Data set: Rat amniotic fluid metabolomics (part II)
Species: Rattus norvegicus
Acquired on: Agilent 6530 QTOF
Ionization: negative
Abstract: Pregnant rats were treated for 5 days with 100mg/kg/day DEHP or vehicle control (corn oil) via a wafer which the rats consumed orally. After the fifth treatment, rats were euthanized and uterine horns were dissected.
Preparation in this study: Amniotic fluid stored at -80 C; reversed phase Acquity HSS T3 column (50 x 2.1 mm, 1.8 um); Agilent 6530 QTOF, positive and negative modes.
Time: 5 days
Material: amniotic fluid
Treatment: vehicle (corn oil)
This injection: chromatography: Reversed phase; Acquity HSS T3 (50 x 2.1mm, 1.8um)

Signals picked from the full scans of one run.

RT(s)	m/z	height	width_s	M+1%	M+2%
8	232.915	1.5e3	25	-	-
10	240.917	8.9e2	9	-	-
20	238.931	9.6e2	8	-	-
23	248.962	1.8e3	10	-	-
28	221.842	1.1e3	3	-	-
29	288.936	4.1e3	3	-	-
29	164.835	3.8e3	3	-	-
29	255.822	2.5e3	2	-	-
29	257.818	2.3e3	3	-	-
29	205.838	1.8e3	3	-	-
29	265.851	1.6e3	3	-	-
29	207.836	1.5e3	4	-	-
29	219.846	1.4e3	3	-	-
29	217.865	1.3e3	3	-	-
29	356.923	1.2e3	3	-	-
29	402.915	2.1e3	2	-	-
29	208.960	1.9e3	3	-	-
29	252.901	1.3e3	2	-	-
29	235.928	1.1e3	3	-	-
29	290.936	9.2e2	3	-	-
30	390.928	4.0e3	3	-	-
30	246.959	3.3e3	3	-	-
30	500.918	2.9e3	4	-	-
30	324.939	2.8e3	2	-	-
30	378.908	2.3e3	3	-	-
30	426.928	1.8e3	4	-	-
30	391.924	1.7e3	2	-	-
30	456.925	1.5e3	2	-	-
30	428.931	1.5e3	2	-	-
30	330.918	1.3e3	3	-	-
30	377.911	1.3e3	2	-	-
30	275.898	1.1e3	3	-	-
30	138.921	1.1e3	2	-	-
30	216.937	3.9e3	4	-	-
30	487.041	2.8e3	3	-	-
30	172.866	2.7e3	3	-	-
30	126.881	1.7e3	3	-	-
30	398.906	1.2e3	3	-	-
30	180.900	1.1e3	15	-	-
30	372.910	9.7e2	3	-	-
31	544.907	4.2e3	2	-	-
31	284.924	2.6e3	2	-	-
31	313.050	2.1e3	3	-	-
31	563.141	3.7e3	3	34	-
31	432.928	3.0e3	2	-	-
31	636.890	2.4e3	3	-	-
31	631.128	2.0e3	2	-	-
31	601.019	1.8e3	2	-	-
31	446.900	1.1e3	4	-	-
32	653.122	4.5e3	3	-	-
32	857.086	4.3e3	2	-	-
32	585.136	4.0e3	3	-	-
32	906.850	3.0e3	2	-	-
32	690.995	1.8e3	3	-	-
32	582.879	1.5e3	3	-	-
32	494.911	1.3e3	2	-	-
32	335.044	3.9e3	3	-	-
32	403.033	3.5e3	3	-	-
32	539.008	3.4e3	2	-	-
32	636.982	3.2e3	2	-	-
32	267.057	3.0e3	3	-	-
32	658.890	2.5e3	2	-	-
32	501.008	2.3e3	2	-	-
32	365.028	1.7e3	4	-	-
32	538.886	1.2e3	4	-	-
33	496.156	1.2e3	3	-	-
34	358.845	4.4e3	2	-	-
34	610.740	4.1e3	2	-	-
34	542.747	4.1e3	2	-	-
34	484.791	3.9e3	2	-	-
34	538.756	3.3e3	3	-	-
34	416.803	3.1e3	3	-	-
34	443.126	1.3e3	4	-	-
34	570.620	4.4e3	3	-	-
34	394.747	4.2e3	4	-	-
34	572.617	4.0e3	3	-	-
34	454.704	4.0e3	4	-	-
34	396.745	3.8e3	3	-	-
34	568.623	3.5e3	3	-	-
34	512.662	3.4e3	4	-	-
34	131.082	3.3e3	4	-	-
34	450.709	2.4e3	3	-	-
34	806.455	2.3e3	3	-	-
34	640.607	2.2e3	3	-	-
35	510.663	2.8e3	3	-	-
35	191.995	1.9e3	3	-	-
35	574.613	1.6e3	3	-	-
35	706.603	1.6e3	3	-	-
36	222.868	4.4e3	2	-	-
36	302.835	1.6e3	2	-	-
36	74.025	4.0e3	3	-	-
36	205.018	3.1e3	4	-	-
37	440.679	4.4e3	3	-	-
37	284.775	3.8e3	8	-	-
37	262.977	3.7e3	4	-	-
37	286.773	3.2e3	7	-	-
37	211.075	2.6e3	6	-	-
37	181.965	2.6e3	4	-	-
37	460.649	2.5e3	5	-	-
37	274.793	1.8e3	8	-	-
